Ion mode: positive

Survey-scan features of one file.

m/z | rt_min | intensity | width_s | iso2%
114.068 | 0.07 | 1.2e1 | 4 | -
114.971 | 0.11 | 1.3e1 | 4 | -
145.935 | 0.13 | 4.2e1 | 8 | -
156.965 | 0.22 | 1.2e1 | 8 | -
113.967 | 0.24 | 5.1e1 | 5 | -
143.960 | 0.24 | 2.5e1 | 4 | -
145.931 | 0.25 | 2.5e1 | 8 | -
112.961 | 0.27 | 1.5e1 | 7 | -
107.953 | 0.27 | 1.2e1 | 6 | -
114.965 | 0.33 | 1.6e1 | 5 | -
128.954 | 0.35 | 5.2e1 | 13 | -
113.965 | 0.38 | 5.6e1 | 28 | -
145.930 | 0.41 | 3.0e1 | 5 | -
186.957 | 0.43 | 3.4e1 | 3 | -
135.951 | 0.43 | 1.3e1 | 4 | -
158.005 | 0.44 | 1.1e1 | 4 | -
107.954 | 0.45 | 1.6e1 | 5 | -
130.969 | 0.46 | 6.4e1 | 7 | -
114.970 | 0.46 | 1.5e1 | 7 | -
186.961 | 0.47 | 3.4e1 | 2 | -
145.932 | 0.49 | 3.6e1 | 6 | -
143.963 | 0.49 | 2.6e1 | 15 | -
163.940 | 0.49 | 1.1e1 | 4 | -
135.948 | 0.53 | 2.1e1 | 7 | -
186.959 | 0.55 | 3.1e1 | 4 | -
128.951 | 0.61 | 4.6e1 | 12 | -
186.960 | 0.61 | 3.1e1 | 4 | -
118.945 | 0.61 | 1.7e1 | 14 | -
112.959 | 0.63 | 1.5e1 | 4 | -
143.960 | 0.63 | 2.5e1 | 12 | -
117.935 | 0.64 | 3.2e1 | 12 | -
129.139 | 0.68 | 2.3e1 | 4 | -
203.921 | 0.68 | 2.5e1 | 5 | -
105.006 | 0.69 | 4.5e1 | 5 | -
301.899 | 0.70 | 4.7e1 | 3 | -
130.023 | 0.70 | 3.6e1 | 5 | -
170.068 | 0.70 | 1.8e1 | 3 | -
411.925 | 0.71 | 6.5e1 | 3 | -
215.920 | 0.71 | 6.4e1 | 3 | -
613.873 | 0.71 | 5.8e1 | 3 | -
610.888 | 0.71 | 5.5e1 | 3 | -
442.872 | 0.71 | 4.8e1 | 3 | -
110.264 | 0.71 | 4.6e1 | 3 | -
256.945 | 0.71 | 4.5e1 | 5 | -
130.016 | 0.71 | 3.8e1 | 5 | -
152.039 | 0.71 | 3.8e1 | 4 | -
133.000 | 0.71 | 3.7e1 | 4 | -
529.876 | 0.71 | 3.6e1 | 3 | -
265.933 | 0.71 | 3.5e1 | 2 | -
110.309 | 0.71 | 2.1e1 | 3 | -
873.798 | 0.71 | 1.5e1 | 3 | -
204.973 | 0.71 | 1.4e1 | 4 | -
127.026 | 0.71 | 1.4e1 | 4 | -
445.832 | 0.72 | 5.4e1 | 3 | -
496.913 | 0.72 | 5.3e1 | 3 | -
614.867 | 0.72 | 5.1e1 | 3 | -
558.846 | 0.72 | 4.7e1 | 4 | -
450.902 | 0.72 | 4.1e1 | 4 | -
232.923 | 0.72 | 3.8e1 | 4 | -
123.042 | 0.72 | 3.7e1 | 5 | -
582.883 | 0.72 | 3.2e1 | 4 | -
368.877 | 0.72 | 3.1e1 | 4 | -
481.858 | 0.72 | 2.5e1 | 3 | -
758.843 | 0.72 | 2.3e1 | 3 | -
901.779 | 0.72 | 1.7e1 | 4 | -
679.820 | 0.72 | 1.3e1 | 3 | -
133.996 | 0.72 | 1.1e1 | 3 | -
296.947 | 0.73 | 6.9e1 | 3 | -
112.970 | 0.73 | 6.9e1 | 4 | -
527.887 | 0.73 | 5.8e1 | 4 | -
100.026 | 0.73 | 4.8e1 | 4 | -
115.987 | 0.73 | 4.1e1 | 4 | -
116.987 | 0.73 | 3.1e1 | 4 | -
841.832 | 0.73 | 2.5e1 | 3 | -
502.882 | 0.73 | 1.2e1 | 3 | -
244.951 | 0.74 | 2.1e1 | 5 | -
610.716 | 0.77 | 7.0e1 | 3 | -
1051.484 | 0.79 | 6.1e1 | 2 | -
780.640 | 0.79 | 5.7e1 | 3 | -
358.838 | 0.79 | 5.0e1 | 2 | -
881.556 | 0.79 | 4.0e1 | 3 | -
1032.524 | 0.79 | 4.7e1 | 3 | -
1044.475 | 0.80 | 6.6e1 | 2 | -
1128.432 | 0.80 | 6.4e1 | 2 | -
173.017 | 0.83 | 4.4e1 | 2 | -
116.035 | 0.84 | 4.6e1 | 3 | -
131.054 | 0.85 | 5.8e1 | 3 | -
305.132 | 0.85 | 4.3e1 | 4 | -
262.105 | 0.87 | 4.6e1 | 5 | -
300.054 | 0.87 | 4.3e1 | 4 | -
127.042 | 0.87 | 2.2e1 | 4 | -
118.085 | 0.87 | 1.9e1 | 3 | -
524.835 | 0.87 | 1.3e1 | 3 | -
202.953 | 0.90 | 1.5e1 | 4 | -
264.024 | 0.91 | 6.2e1 | 10 | -
265.015 | 0.91 | 4.6e1 | 4 | -
143.038 | 0.93 | 1.7e1 | 3 | -
677.178 | 0.94 | 5.2e1 | 3 | -
115.038 | 0.94 | 4.3e1 | 4 | -
462.177 | 0.95 | 5.2e1 | 3 | -
432.179 | 0.95 | 4.4e1 | 4 | -
1227.365 | 0.95 | 4.1e1 | 3 | -
1032.294 | 0.95 | 2.8e1 | 3 | -
1921.586 | 0.95 | 2.3e1 | 2 | -
783.203 | 0.96 | 6.7e1 | 5 | -
1408.445 | 0.96 | 6.6e1 | 3 | -
541.140 | 0.96 | 6.3e1 | 3 | -
261.036 | 0.96 | 6.2e1 | 5 | -
696.719 | 0.96 | 5.9e1 | 4 | -
259.085 | 0.96 | 5.3e1 | 3 | -
136.061 | 0.96 | 4.9e1 | 3 | -
152.058 | 0.96 | 4.9e1 | 4 | -
414.053 | 0.96 | 3.4e1 | 7 | -
707.214 | 0.96 | 6.7e1 | 5 | -
740.155 | 0.96 | 4.3e1 | 4 | -
385.088 | 0.96 | 4.2e1 | 4 | -
360.153 | 0.96 | 4.1e1 | 4 | -
542.134 | 0.96 | 3.8e1 | 6 | -
525.663 | 0.96 | 3.5e1 | 3 | -
477.163 | 0.96 | 3.5e1 | 5 | -
1080.261 | 0.96 | 3.4e1 | 3 | -
175.112 | 0.96 | 3.3e1 | 5 | -
818.279 | 0.96 | 2.4e1 | 4 | -
106.049 | 0.96 | 2.0e1 | 10 | -
725.182 | 0.97 | 6.6e1 | 5 | -
805.168 | 0.97 | 3.8e1 | 4 | -
1067.334 | 0.97 | 3.2e1 | 3 | -
708.200 | 0.97 | 3.0e1 | 4 | -
337.589 | 0.97 | 1.7e1 | 2 | -
673.173 | 0.98 | 6.5e1 | 3 | -
1201.225 | 0.98 | 5.3e1 | 5 | -
1544.360 | 0.98 | 3.2e1 | 3 | -
354.609 | 0.98 | 1.7e1 | 4 | -
1141.234 | 0.99 | 4.8e1 | 3 | -
553.060 | 0.99 | 4.2e1 | 5 | -
836.130 | 0.99 | 4.1e1 | 8 | -
531.064 | 1.00 | 3.9e1 | 10 | -
1179.235 | 1.00 | 1.5e1 | 3 | -
1239.193 | 1.01 | 2.7e1 | 3 | -
102.058 | 1.01 | 2.1e1 | 5 | -
897.084 | 1.01 | 2.1e1 | 5 | -
874.060 | 1.01 | 2.0e1 | 4 | -
509.041 | 1.01 | 1.7e1 | 4 | -
499.114 | 1.01 | 4.5e1 | 6 | -
397.043 | 1.01 | 3.2e1 | 6 | -
1118.195 | 1.01 | 1.4e1 | 3 | -
275.993 | 1.02 | 5.4e1 | 10 | -
837.128 | 1.02 | 5.3e1 | 6 | -
518.999 | 1.02 | 2.7e1 | 5 | -
463.065 | 1.02 | 2.5e1 | 5 | -
306.012 | 1.02 | 2.5e1 | 6 | -
839.122 | 1.02 | 2.4e1 | 6 | -
533.084 | 1.02 | 1.8e1 | 4 | -
500.125 | 1.02 | 1.6e1 | 4 | -
898.070 | 1.02 | 1.1e1 | 4 | -
210.938 | 1.03 | 2.6e1 | 5 | -
433.018 | 1.03 | 2.5e1 | 7 | -
530.058 | 1.03 | 1.9e1 | 5 | -
105.111 | 1.05 | 1.6e1 | 7 | -
138.053 | 1.05 | 1.4e1 | 5 | -
305.025 | 1.06 | 1.7e1 | 5 | -
673.176 | 1.06 | 1.5e1 | 5 | -
890.038 | 1.06 | 1.1e1 | 3 | -
157.014 | 1.07 | 2.7e1 | 7 | -
152.054 | 1.08 | 1.9e1 | 6 | -
145.053 | 1.09 | 1.9e1 | 5 | -
127.036 | 1.10 | 3.5e1 | 3 | -
265.017 | 1.10 | 2.2e1 | 5 | -
230.989 | 1.10 | 2.2e1 | 4 | -
114.076 | 1.11 | 1.5e1 | 5 | -
277.032 | 1.12 | 6.7e1 | 7 | -
205.951 | 1.12 | 3.8e1 | 6 | -
361.981 | 1.12 | 1.3e1 | 6 | -
129.020 | 1.12 | 1.2e1 | 3 | -
348.076 | 1.14 | 2.4e1 | 4 | -
102.055 | 1.14 | 1.8e1 | 9 | -
286.933 | 1.14 | 1.1e1 | 4 | -
277.026 | 1.16 | 4.5e1 | 3 | -
147.075 | 1.18 | 3.7e1 | 10 | -
247.045 | 1.18 | 1.7e1 | 6 | -
189.043 | 1.18 | 2.0e1 | 3 | -
219.101 | 1.19 | 1.3e1 | 5 | -
382.081 | 1.20 | 5.9e1 | 10 | -
128.954 | 1.20 | 2.3e1 | 6 | -
516.992 | 1.20 | 1.4e1 | 3 | -
396.040 | 1.21 | 3.9e1 | 10 | -
113.965 | 1.22 | 2.7e1 | 18 | -
143.956 | 1.22 | 1.2e1 | 11 | -
141.960 | 1.23 | 4.2e1 | 6 | -
275.994 | 1.23 | 4.3e1 | 4 | -
130.965 | 1.23 | 2.0e1 | 12 | -
277.105 | 1.24 | 4.8e1 | 3 | -
102.052 | 1.26 | 1.6e1 | 10 | -
158.966 | 1.27 | 2.9e1 | 4 | -
275.997 | 1.29 | 3.5e1 | 5 | -
115.043 | 1.29 | 1.7e1 | 9 | -
119.086 | 1.29 | 1.6e1 | 3 | -
145.045 | 1.29 | 1.1e1 | 5 | -
112.049 | 1.30 | 3.5e1 | 2 | -
263.022 | 1.31 | 3.6e1 | 3 | -
130.087 | 1.31 | 2.5e1 | 3 | -
242.557 | 1.31 | 2.4e1 | 3 | -
157.014 | 1.31 | 1.9e1 | 2 | -
320.143 | 1.31 | 1.3e1 | 4 | -
338.092 | 1.32 | 2.4e1 | 4 | -
115.038 | 1.32 | 1.8e1 | 5 | -
364.071 | 1.33 | 5.1e1 | 3 | -
134.049 | 1.33 | 2.6e1 | 5 | -
124.039 | 1.34 | 5.6e1 | 3 | -
133.062 | 1.34 | 3.0e1 | 4 | -
175.114 | 1.34 | 1.3e1 | 3 | -
222.061 | 1.34 | 4.0e1 | 7 | -
383.078 | 1.34 | 2.4e1 | 4 | -
187.021 | 1.34 | 1.6e1 | 5 | -
145.045 | 1.34 | 1.1e1 | 5 | -
130.967 | 1.35 | 2.1e1 | 6 | -
464.985 | 1.35 | 2.0e1 | 6 | -
244.997 | 1.35 | 2.0e1 | 6 | -
382.088 | 1.37 | 2.9e1 | 6 | -
601.065 | 1.37 | 2.2e1 | 4 | -
643.167 | 1.37 | 2.1e1 | 4 | -
261.057 | 1.37 | 1.2e1 | 4 | -
465.975 | 1.38 | 4.1e1 | 6 | -
147.079 | 1.38 | 3.1e1 | 8 | -
189.040 | 1.38 | 2.1e1 | 6 | -
127.036 | 1.39 | 2.1e1 | 5 | -
143.958 | 1.39 | 1.5e1 | 5 | -
191.016 | 1.40 | 3.2e1 | 5 | -
337.096 | 1.40 | 1.4e1 | 3 | -
469.960 | 1.41 | 1.7e1 | 5 | -
448.970 | 1.41 | 1.5e1 | 8 | -
175.022 | 1.42 | 2.1e1 | 5 | -
382.081 | 1.42 | 1.4e1 | 4 | -
104.053 | 1.43 | 6.5e1 | 4 | -
308.091 | 1.43 | 2.2e1 | 4 | -
431.968 | 1.44 | 3.7e1 | 5 | -
123.054 | 1.44 | 1.3e1 | 8 | -
383.070 | 1.45 | 1.7e1 | 4 | -
369.958 | 1.45 | 1.2e1 | 4 | -
329.932 | 1.45 | 2.7e1 | 6 | -
212.954 | 1.45 | 1.4e1 | 4 | -
323.078 | 1.46 | 1.1e1 | 5 | -
463.972 | 1.47 | 3.2e1 | 2 | -
128.033 | 1.47 | 1.1e1 | 6 | -
320.143 | 1.49 | 3.3e1 | 4 | -
454.985 | 1.49 | 1.6e1 | 4 | -
227.015 | 1.50 | 6.3e1 | 5 | -
170.018 | 1.50 | 3.9e1 | 4 | -
243.993 | 1.50 | 2.8e1 | 4 | -
431.036 | 1.50 | 2.0e1 | 4 | -
421.018 | 1.50 | 1.7e1 | 4 | -
123.007 | 1.51 | 3.4e1 | 4 | -
247.134 | 1.51 | 2.8e1 | 4 | -
322.589 | 1.51 | 2.8e1 | 16 | -
244.991 | 1.51 | 2.1e1 | 6 | -
450.981 | 1.51 | 7.0e1 | 4 | -
695.926 | 1.51 | 1.2e1 | 3 | -
643.159 | 1.51 | 1.1e1 | 5 | -
126.029 | 1.52 | 1.2e1 | 5 | -
682.932 | 1.53 | 1.9e1 | 3 | -
111.009 | 1.54 | 7.0e1 | 6 | -
147.028 | 1.54 | 4.7e1 | 4 | -
442.978 | 1.54 | 2.9e1 | 4 | -
140.008 | 1.54 | 2.0e1 | 4 | -
323.085 | 1.54 | 1.6e1 | 5 | -
157.015 | 1.55 | 5.6e1 | 8 | -
175.022 | 1.55 | 3.5e1 | 4 | -
485.015 | 1.55 | 2.2e1 | 3 | -
193.031 | 1.55 | 1.6e1 | 6 | -
201.958 | 1.56 | 4.7e1 | 5 | -
482.006 | 1.56 | 4.2e1 | 4 | -
215.018 | 1.56 | 3.7e1 | 3 | -
127.038 | 1.56 | 3.5e1 | 8 | -
482.000 | 1.56 | 4.1e1 | 7 | -
201.037 | 1.57 | 6.7e1 | 3 | -
483.002 | 1.57 | 2.8e1 | 7 | -
128.950 | 1.58 | 2.5e1 | 8 | -
183.030 | 1.58 | 1.4e1 | 7 | -
275.020 | 1.59 | 3.8e1 | 5 | -
158.965 | 1.59 | 2.6e1 | 5 | -
115.039 | 1.59 | 1.2e1 | 3 | -
113.965 | 1.60 | 2.5e1 | 3 | -
406.153 | 1.61 | 1.9e1 | 6 | -
117.940 | 1.61 | 1.2e1 | 7 | -
130.969 | 1.62 | 3.1e1 | 8 | -
201.953 | 1.62 | 2.3e1 | 3 | -
643.164 | 1.62 | 1.9e1 | 5 | -
186.961 | 1.64 | 1.7e1 | 4 | -
348.079 | 1.65 | 3.0e1 | 4 | -
415.087 | 1.67 | 1.7e1 | 4 | -
348.069 | 1.67 | 3.4e1 | 6 | -
114.970 | 1.67 | 1.3e1 | 4 | -
305.577 | 1.67 | 1.1e1 | 5 | -
673.177 | 1.68 | 6.1e1 | 6 | -
338.093 | 1.68 | 5.9e1 | 6 | -
544.136 | 1.68 | 5.3e1 | 8 | -
568.144 | 1.68 | 3.9e1 | 4 | -
346.130 | 1.68 | 2.0e1 | 4 | -
364.055 | 1.68 | 1.8e1 | 3 | -
228.968 | 1.69 | 6.1e1 | 4 | -
211.961 | 1.69 | 2.9e1 | 5 | -
143.959 | 1.69 | 2.1e1 | 14 | -
275.992 | 1.69 | 1.6e1 | 4 | -
726.084 | 1.69 | 1.2e1 | 5 | -
261.064 | 1.70 | 1.4e1 | 4 | -
141.960 | 1.73 | 5.4e1 | 17 | -
129.014 | 1.75 | 1.4e1 | 4 | -
160.108 | 1.76 | 2.8e1 | 3 | -
143.034 | 1.76 | 1.7e1 | 6 | -
169.016 | 1.76 | 1.6e1 | 5 | -
128.953 | 1.77 | 3.5e1 | 5 | -
145.930 | 1.78 | 1.5e1 | 4 | -
158.965 | 1.78 | 5.8e1 | 8 | -
128.950 | 1.78 | 3.1e1 | 4 | -
112.957 | 1.78 | 1.1e1 | 4 | -
538.120 | 1.79 | 6.7e1 | 6 | -
313.571 | 1.79 | 4.1e1 | 4 | -
741.138 | 1.79 | 1.7e1 | 4 | -
290.569 | 1.80 | 3.4e1 | 4 | -
148.063 | 1.80 | 2.8e1 | 4 | -
106.050 | 1.80 | 2.1e1 | 4 | -
278.575 | 1.80 | 1.1e1 | 3 | -
332.136 | 1.82 | 6.3e1 | 4 | -
345.002 | 1.82 | 1.8e1 | 5 | -
343.992 | 1.83 | 3.5e1 | 3 | -
128.952 | 1.85 | 2.9e1 | 4 | -
213.132 | 1.86 | 1.2e1 | 4 | -
615.162 | 1.87 | 6.3e1 | 4 | -
666.069 | 1.87 | 5.9e1 | 3 | -
538.127 | 1.87 | 5.6e1 | 8 | -
298.564 | 1.87 | 3.2e1 | 3 | -
119.049 | 1.88 | 4.8e1 | 2 | -
275.563 | 1.88 | 2.7e1 | 4 | -
383.055 | 1.88 | 2.5e1 | 3 | -
269.163 | 1.89 | 6.3e1 | 2 | -
189.954 | 1.89 | 6.0e1 | 3 | -
328.150 | 1.89 | 3.6e1 | 3 | -
213.980 | 1.89 | 3.5e1 | 4 | -
199.939 | 1.89 | 1.5e1 | 5 | -
113.966 | 1.89 | 5.2e1 | 11 | -
189.124 | 1.92 | 2.8e1 | 4 | -
114.968 | 1.92 | 1.3e1 | 5 | -
170.044 | 1.93 | 6.5e1 | 3 | -
241.152 | 1.93 | 3.5e1 | 8 | -
186.956 | 1.93 | 1.7e1 | 6 | -
130.967 | 1.94 | 4.4e1 | 18 | -
260.161 | 1.96 | 2.8e1 | 4 | -
121.065 | 1.97 | 6.5e1 | 3 | -
411.011 | 1.99 | 2.9e1 | 4 | -
241.152 | 2.00 | 3.0e1 | 6 | -
145.929 | 2.00 | 1.3e1 | 6 | -
702.124 | 2.01 | 1.9e1 | 3 | -
130.969 | 2.02 | 3.8e1 | 5 | -
133.106 | 2.05 | 5.5e1 | 4 | -
111.017 | 2.08 | 1.4e1 | 5 | -
186.959 | 2.09 | 3.9e1 | 5 | -
143.957 | 2.09 | 1.7e1 | 6 | -
246.149 | 2.11 | 4.9e1 | 4 | -
115.969 | 2.11 | 1.3e1 | 4 | -
114.972 | 2.11 | 1.8e1 | 16 | -
201.126 | 2.12 | 1.1e1 | 5 | -
156.026 | 2.14 | 1.5e1 | 2 | -
202.949 | 2.14 | 1.1e1 | 7 | -
422.119 | 2.16 | 5.2e1 | 2 | -
123.044 | 2.16 | 1.2e1 | 4 | -
478.101 | 2.17 | 3.2e1 | 4 | -
145.046 | 2.18 | 1.2e1 | 4 | -
261.148 | 2.19 | 7.0e1 | 2 | -
481.106 | 2.19 | 3.2e1 | 4 | -
112.018 | 2.19 | 1.2e1 | 4 | -
115.965 | 2.19 | 1.1e1 | 5 | -
141.960 | 2.20 | 6.4e1 | 60 | -
203.081 | 2.20 | 2.8e1 | 3 | -
570.136 | 2.20 | 1.6e1 | 3 | -
412.049 | 2.22 | 1.3e1 | 5 | -
150.057 | 2.22 | 1.2e1 | 3 | -
491.202 | 2.25 | 1.4e1 | 4 | -
306.042 | 2.26 | 3.3e1 | 2 | -
112.963 | 2.27 | 1.2e1 | 8 | -
253.127 | 2.27 | 1.4e1 | 4 | -
186.955 | 2.29 | 2.9e1 | 5 | -
117.935 | 2.29 | 1.4e1 | 12 | -
538.127 | 2.30 | 5.5e1 | 3 | -
115.961 | 2.34 | 1.4e1 | 7 | -
203.047 | 2.35 | 1.2e1 | 5 | -
243.048 | 2.36 | 1.1e1 | 4 | -
145.931 | 2.37 | 2.1e1 | 8 | -
111.017 | 2.38 | 2.0e1 | 9 | -
112.957 | 2.42 | 1.7e1 | 13 | -
121.086 | 2.43 | 4.1e1 | 3 | -
250.087 | 2.43 | 1.2e1 | 3 | -
128.951 | 2.44 | 4.9e1 | 4 | -
151.044 | 2.46 | 2.0e1 | 3 | -
443.165 | 2.48 | 1.9e1 | 3 | -
130.967 | 2.49 | 5.8e1 | 25 | -
114.969 | 2.49 | 2.1e1 | 2 | -
215.139 | 2.49 | 2.0e1 | 8 | -
288.190 | 2.49 | 1.1e1 | 4 | -
128.952 | 2.50 | 5.5e1 | 30 | -
111.021 | 2.50 | 2.1e1 | 8 | -
